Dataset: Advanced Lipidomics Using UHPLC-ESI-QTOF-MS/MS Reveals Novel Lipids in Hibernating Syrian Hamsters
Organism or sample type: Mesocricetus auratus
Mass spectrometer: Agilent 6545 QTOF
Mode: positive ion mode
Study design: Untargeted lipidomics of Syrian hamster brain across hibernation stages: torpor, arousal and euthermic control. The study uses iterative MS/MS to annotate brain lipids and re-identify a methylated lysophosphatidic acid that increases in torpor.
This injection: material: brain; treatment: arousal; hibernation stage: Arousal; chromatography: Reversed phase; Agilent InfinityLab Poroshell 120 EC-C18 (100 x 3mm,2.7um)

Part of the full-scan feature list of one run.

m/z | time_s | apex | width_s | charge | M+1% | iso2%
638.572 | 716 | 1.9e4 | 5 | 1 | 47 | -
620.597 | 716 | 1.5e4 | 9 | 1 | 43 | 13
914.666 | 716 | 1.2e4 | 3 | 1 | 56 | -
648.628 | 716 | 1.1e4 | 4 | 1 | 58 | -
766.655 | 716 | 8.8e3 | 3 | 1 | 66 | 22
813.687 | 717 | 1.0e6 | 4 | 1 | 49 | 11
835.668 | 717 | 1.4e5 | 4 | - | - | -
787.669 | 717 | 6.6e4 | 4 | 1 | 45 | -
843.722 | 717 | 2.3e4 | 4 | - | - | -
917.666 | 717 | 8.0e3 | 4 | - | - | -
790.633 | 718 | 8.5e4 | 5 | 1 | 43 | -
141.139 | 718 | 1.2e4 | 380 | - | - | -
812.614 | 718 | 7.3e3 | 6 | - | - | -
816.650 | 719 | 4.3e5 | 5 | 1 | 45 | 10
802.678 | 719 | 2.8e5 | 4 | 1 | 65 | 18
828.694 | 719 | 2.6e5 | 4 | 1 | 61 | 19
824.660 | 719 | 2.4e5 | 4 | 1 | 45 | -
850.676 | 719 | 2.1e5 | 4 | 1 | 48 | 12
874.702 | 719 | 1.5e5 | 5 | 1 | 51 | 12
704.667 | 719 | 1.1e5 | 4 | 1 | 47 | 10
860.730 | 719 | 8.1e4 | 4 | 1 | 46 | 15
886.746 | 719 | 6.8e4 | 4 | 1 | 49 | 14
838.631 | 719 | 2.6e4 | 6 | 1 | 44 | 60
898.745 | 719 | 2.1e4 | 4 | 1 | 53 | -
668.619 | 719 | 2.0e4 | 25 | 1 | 45 | -
774.601 | 719 | 2.0e4 | 3 | - | - | -
762.645 | 719 | 1.5e4 | 3 | 1 | 54 | -
640.623 | 719 | 1.5e4 | 4 | 1 | 42 | -
666.639 | 719 | 1.2e4 | 6 | - | - | -
744.590 | 719 | 1.0e4 | 5 | 1 | 55 | -
628.602 | 719 | 7.9e3 | 7 | - | - | -
836.663 | 720 | 2.8e5 | 4 | 1 | 45 | -
842.664 | 720 | 1.1e5 | 5 | 1 | 45 | 12
796.667 | 720 | 9.4e4 | 4 | 1 | 52 | 15
872.733 | 720 | 8.6e4 | 3 | 1 | 50 | -
862.675 | 720 | 5.0e4 | 4 | 1 | 52 | -
900.717 | 720 | 3.9e4 | 5 | 1 | 52 | 15
840.692 | 720 | 3.1e4 | 4 | 1 | 51 | -
800.618 | 720 | 2.7e4 | 4 | 1 | 46 | -
793.617 | 720 | 2.4e4 | 3 | 1 | 45 | 13
822.682 | 720 | 2.2e4 | 4 | - | - | -
767.601 | 720 | 1.6e4 | 5 | 1 | 45 | -
789.669 | 720 | 1.1e4 | 6 | - | - | -
770.609 | 720 | 1.0e4 | 4 | - | - | -
864.646 | 720 | 8.1e3 | 6 | 1 | 58 | -
808.623 | 721 | 1.6e4 | 5 | 1 | 71 | 32
834.681 | 722 | 3.3e5 | 4 | 1 | 49 | -
721.508 | 722 | 2.9e5 | 23 | 1 | 43 | 9
870.752 | 722 | 2.7e5 | 4 | 1 | 49 | -
812.698 | 722 | 2.2e5 | 4 | - | - | -
808.664 | 722 | 5.1e4 | 4 | 1 | 47 | -
844.735 | 722 | 4.1e4 | 4 | 1 | 49 | -
786.682 | 722 | 3.6e4 | 3 | 1 | 50 | -
127.123 | 722 | 1.2e4 | 382 | - | - | -
680.664 | 722 | 7.5e3 | 4 | - | - | -
663.454 | 723 | 8.4e4 | 23 | 1 | 43 | 10
846.680 | 723 | 3.0e4 | 5 | 1 | 50 | -
882.750 | 723 | 1.6e4 | 4 | 1 | 55 | -
825.695 | 723 | 9.9e3 | 4 | - | - | -
815.701 | 724 | 1.6e5 | 4 | 1 | 54 | 19
692.666 | 724 | 3.7e4 | 6 | 1 | 53 | 12
947.286 | 724 | 3.6e4 | 4 | 1 | 86 | 76
837.683 | 724 | 3.3e4 | 4 | - | - | -
820.664 | 724 | 2.1e4 | 3 | 1 | 54 | -
666.648 | 724 | 1.8e4 | 4 | 1 | 57 | -
906.259 | 724 | 1.2e4 | 4 | 1 | 83 | 72
696.650 | 724 | 1.0e4 | 26 | 1 | 47 | -
789.683 | 725 | 1.4e4 | 5 | 1 | 51 | 12
672.592 | 725 | 7.6e3 | 5 | 1 | 49 | -
838.678 | 726 | 6.8e4 | 4 | 1 | 47 | -
573.466 | 726 | 3.6e4 | 21 | - | - | -
651.650 | 726 | 1.7e4 | 5 | 1 | 46 | -
827.699 | 726 | 9.6e3 | 5 | - | - | -
850.676 | 727 | 5.8e5 | 4 | 1 | 49 | 12
758.607 | 727 | 2.2e5 | 5 | 1 | 43 | 10
886.747 | 727 | 1.9e5 | 4 | 1 | 50 | -
828.694 | 727 | 1.9e5 | 4 | 1 | 47 | -
810.683 | 727 | 1.5e5 | 4 | 1 | 48 | -
780.588 | 727 | 5.5e4 | 5 | 1 | 45 | 11
866.648 | 727 | 3.6e4 | 3 | 1 | 50 | 21
876.691 | 727 | 2.9e4 | 4 | 1 | 51 | 17
802.570 | 727 | 1.7e4 | 5 | 1 | 46 | -
874.744 | 727 | 1.2e4 | 4 | - | - | -
854.707 | 727 | 1.1e4 | 4 | 1 | 59 | -
912.761 | 727 | 1.0e4 | 4 | - | - | -
932.677 | 727 | 9.5e3 | 5 | 1 | 56 | -
801.681 | 727 | 9.0e3 | 3 | - | - | -
937.739 | 727 | 7.4e3 | 4 | 1 | 65 | -
784.622 | 728 | 7.8e4 | 5 | 1 | 46 | 12
806.603 | 728 | 2.2e4 | 6 | 1 | 50 | -
554.551 | 729 | 1.8e5 | 6 | 1 | 33 | 6
574.469 | 729 | 1.3e4 | 22 | - | - | -
800.653 | 729 | 1.2e4 | 6 | - | - | -
619.526 | 729 | 1.2e4 | 4 | 1 | 43 | -
856.679 | 729 | 8.0e3 | 5 | 1 | 56 | -
647.459 | 730 | 9.1e4 | 4 | 1 | 41 | 9
645.543 | 730 | 4.6e4 | 5 | 1 | 35 | -
605.550 | 730 | 1.0e4 | 5 | 1 | 44 | -
822.678 | 730 | 6.9e3 | 4 | - | - | -
834.680 | 731 | 1.1e5 | 5 | 1 | 49 | 12
812.697 | 731 | 5.5e4 | 5 | 1 | 52 | 14
870.750 | 731 | 2.8e4 | 5 | 1 | 51 | -
640.588 | 731 | 2.7e4 | 5 | 1 | 43 | 10
661.516 | 731 | 1.3e4 | 4 | 1 | 42 | 18
794.686 | 731 | 9.4e3 | 4 | 1 | 65 | 21
706.684 | 732 | 7.7e5 | 4 | 1 | 46 | 10
648.629 | 732 | 1.2e5 | 4 | 1 | 42 | 9
670.611 | 732 | 7.8e4 | 4 | 1 | 42 | 9
630.618 | 732 | 5.3e4 | 4 | 1 | 42 | -
1021.304 | 732 | 1.8e4 | 4 | 1 | 95 | 87
686.584 | 732 | 1.2e4 | 4 | 1 | 46 | -
680.666 | 733 | 3.2e4 | 5 | 1 | 48 | -
609.593 | 733 | 1.1e4 | 18 | 1 | 43 | 23
852.690 | 734 | 9.8e4 | 4 | 1 | 46 | 13
830.708 | 734 | 5.8e4 | 4 | 1 | 63 | 19
802.668 | 734 | 1.9e4 | 6 | 1 | 57 | 16
888.760 | 734 | 7.9e3 | 3 | - | - | -
795.632 | 735 | 1.4e4 | 4 | 1 | 49 | -
864.690 | 735 | 1.2e4 | 4 | 1 | 52 | -
821.647 | 735 | 1.0e4 | 4 | 1 | 56 | -
790.676 | 735 | 7.8e3 | 4 | - | - | -
857.719 | 735 | 7.3e3 | 5 | 1 | 59 | -
815.704 | 736 | 2.0e4 | 6 | 1 | 60 | 22
1088.835 | 736 | 1.0e4 | 4 | 1 | 71 | -
878.817 | 736 | 8.7e3 | 5 | 1 | 59 | 23
1114.852 | 736 | 8.2e3 | 4 | 1 | 69 | -
872.765 | 737 | 1.4e4 | 6 | 1 | 49 | -
838.699 | 737 | 6.8e3 | 4 | - | - | -
836.695 | 738 | 3.9e4 | 4 | - | - | -
844.679 | 738 | 3.3e4 | 6 | 1 | 50 | 15
870.694 | 738 | 1.9e4 | 7 | 1 | 50 | 16
814.713 | 738 | 1.8e4 | 4 | - | - | -
628.375 | 738 | 1.1e4 | 5 | 1 | 36 | -
902.732 | 738 | 8.0e3 | 6 | 1 | 54 | 18
708.697 | 739 | 2.3e4 | 4 | 1 | 48 | 12
650.644 | 739 | 6.9e3 | 4 | - | - | -
720.697 | 740 | 1.4e4 | 5 | 1 | 51 | 15
1095.323 | 740 | 1.3e4 | 5 | 1 | 98 | 91
623.617 | 740 | 9.3e3 | 32 | 1 | 57 | 17
694.682 | 741 | 1.4e4 | 5 | 1 | 55 | -
1090.851 | 741 | 7.0e3 | 5 | 1 | 74 | 32
1066.850 | 742 | 7.6e3 | 5 | 1 | 74 | -
786.637 | 743 | 1.5e4 | 5 | 1 | 56 | 17
655.598 | 743 | 9.5e3 | 5 | - | - | -
812.654 | 743 | 6.8e3 | 5 | 1 | 69 | -
1169.341 | 747 | 1.4e4 | 4 | 1 | 103 | 106
673.574 | 747 | 1.0e4 | 4 | 1 | 45 | -
906.848 | 748 | 1.3e4 | 7 | 1 | 59 | 22
582.582 | 749 | 5.1e4 | 6 | 1 | 44 | 8
1050.857 | 749 | 9.9e3 | 5 | 1 | 61 | 46
708.698 | 750 | 1.8e4 | 5 | 1 | 45 | -
637.624 | 750 | 7.3e3 | 25 | 1 | 48 | -
773.644 | 753 | 2.6e4 | 5 | 1 | 53 | 13
1243.360 | 755 | 1.5e4 | 5 | 1 | 115 | -
757.650 | 757 | 2.9e5 | 5 | 1 | 45 | 12
699.596 | 757 | 3.2e4 | 5 | 1 | 43 | 14
721.577 | 757 | 9.4e3 | 6 | 1 | 54 | 18
872.710 | 758 | 8.2e3 | 7 | 1 | 53 | 20
1317.379 | 763 | 1.5e4 | 5 | 1 | 119 | -
853.682 | 766 | 7.0e4 | 5 | 1 | 58 | 18
812.655 | 766 | 1.1e4 | 5 | 1 | 57 | 23
1391.397 | 771 | 1.3e4 | 5 | 1 | 138 | -
1466.416 | 780 | 1.4e4 | 4 | 1 | 114 | 86
1465.416 | 780 | 9.8e3 | 4 | - | - | -
113.108 | 781 | 2.0e4 | 388 | - | - | -
911.765 | 794 | 9.5e3 | 13 | 1 | 62 | 23
921.746 | 797 | 4.8e5 | 5 | 1 | 64 | 19
880.718 | 797 | 5.4e4 | 5 | 1 | 62 | 18
863.691 | 797 | 2.1e4 | 5 | 1 | 62 | 21
885.672 | 797 | 1.8e4 | 5 | 1 | 65 | 23
901.647 | 797 | 9.5e3 | 5 | 1 | 60 | 23
739.691 | 803 | 7.1e3 | 6 | 1 | 52 | 15
939.800 | 809 | 8.2e3 | 20 | 1 | 58 | 27
809.734 | 814 | 1.6e4 | 8 | 1 | 53 | 16
768.707 | 814 | 6.8e3 | 9 | 1 | 50 | 15
835.749 | 818 | 1.1e4 | 10 | 1 | 53 | -
861.765 | 820 | 1.1e4 | 11 | 1 | 62 | -
823.750 | 828 | 1.5e4 | 14 | 1 | 51 | 15
767.723 | 829 | 7.6e3 | 5 | 1 | 59 | 20
849.765 | 831 | 9.3e3 | 13 | 1 | 54 | -
875.780 | 832 | 8.2e3 | 12 | 1 | 63 | -
989.806 | 834 | 8.0e3 | 6 | 1 | 69 | 24
837.765 | 842 | 3.2e4 | 9 | 1 | 56 | 16
796.738 | 842 | 1.3e4 | 9 | 1 | 48 | 17
915.812 | 844 | 8.8e3 | 11 | 1 | 70 | 24
941.827 | 844 | 7.4e3 | 8 | 1 | 78 | 28
863.781 | 845 | 1.3e4 | 12 | 1 | 64 | -
889.796 | 846 | 1.1e4 | 13 | 1 | 61 | 22
851.781 | 857 | 2.3e4 | 14 | 1 | 58 | 19
810.754 | 858 | 8.8e3 | 13 | 1 | 55 | 16
304.300 | 866 | 1.2e4 | 482 | - | - | -
917.828 | 873 | 2.1e4 | 8 | 1 | 63 | 20
943.843 | 873 | 1.9e4 | 9 | 1 | 60 | 21
891.812 | 874 | 1.4e4 | 10 | 1 | 58 | 22
865.797 | 875 | 4.6e4 | 8 | 1 | 52 | 16
824.770 | 875 | 1.4e4 | 8 | 1 | 53 | 16
879.812 | 894 | 9.8e3 | 18 | 1 | 61 | 21
110.097 | 910 | 8.8e3 | 384 | - | - | -
893.828 | 914 | 1.9e4 | 9 | 1 | 57 | 17
852.800 | 914 | 6.8e3 | 9 | 1 | 62 | 20
